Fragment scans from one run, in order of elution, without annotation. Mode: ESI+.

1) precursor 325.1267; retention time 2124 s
105.070 925
107.084 897
109.100 701
119.082 324
120.093 320
121.099 708
129.067 386
135.037 576
143.082 311
144.089 416
147.112 314
157.100 367
167.087 504
170.066 285
171.073 667
172.104 563
205.110 399
211.092 348
214.069 380
225.073 999
237.150 358
252.149 400

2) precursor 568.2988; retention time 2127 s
100.048 999
101.055 72
109.101 36
113.058 36
187.111 40
287.142 31
311.295 61
325.122 39

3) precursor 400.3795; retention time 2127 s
105.066 50
107.085 126
108.085 51
109.102 125
111.079 50
121.103 113
123.081 58
123.114 62
145.100 69
152.051 53
155.088 59
159.113 55
171.080 119
172.081 53
173.127 58
179.083 56
185.102 54
187.112 67
213.127 269
224.118 54
311.296 999
312.297 246

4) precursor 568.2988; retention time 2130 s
100.047 999
101.049 69
143.073 41

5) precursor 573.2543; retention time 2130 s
107.087 9
112.081 9
113.058 11
121.099 11
253.103 12
271.116 34
325.123 28
343.137 295
344.139 51
345.145 11
457.207 10
485.204 23
501.231 150
502.234 38
573.253 999

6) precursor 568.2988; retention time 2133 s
100.048 999
101.049 114
109.100 39
113.060 36
125.000 36
184.074 128
195.108 34

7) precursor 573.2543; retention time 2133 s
121.098 11
155.086 11
271.113 39
325.125 39
343.138 331
344.139 72
485.195 22
501.233 147
502.233 43
503.221 13
573.254 999

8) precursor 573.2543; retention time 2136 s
107.086 15
227.145 9
249.141 12
253.104 12
271.117 40
272.120 11
325.129 47
343.137 298
344.141 48
345.156 13
485.199 14
501.232 127
502.233 47
573.252 999

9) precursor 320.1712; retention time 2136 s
100.051 887
101.046 459
104.982 674
105.069 256
107.080 295
121.102 254
123.012 316
125.056 999
126.061 350
131.087 349
135.085 248
136.080 320
145.103 602
152.071 364
153.062 341
165.857 237
167.017 279
171.116 568
184.213 320
201.096 307
232.063 575
251.155 457

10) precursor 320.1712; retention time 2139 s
100.045 999
100.994 66
101.049 111
103.034 54
111.073 45
121.094 89
123.040 58
125.070 56
137.135 92
143.090 46
155.090 56
185.097 132
187.116 121
206.008 59
206.095 46
217.104 45
229.113 44
230.116 177
231.114 114
245.043 60
261.062 127
261.177 76

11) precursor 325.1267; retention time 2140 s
107.081 278
109.063 999
115.055 219
116.054 201
119.090 278
139.046 201
141.066 227
153.072 245
153.905 276
156.088 383
157.107 275
169.100 211
179.079 424
184.085 291
195.079 304
197.099 538
201.016 275
201.090 235
209.092 417
217.043 217
227.074 240
253.150 329

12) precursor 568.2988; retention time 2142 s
100.048 999
101.050 109
121.097 37
125.000 68
143.069 31
184.073 464
185.077 51
215.130 280
311.296 335

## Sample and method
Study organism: Homo sapiens
Acquired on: 6530 QTOF
Dataset: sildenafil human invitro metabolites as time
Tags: sildenafil, metabolism
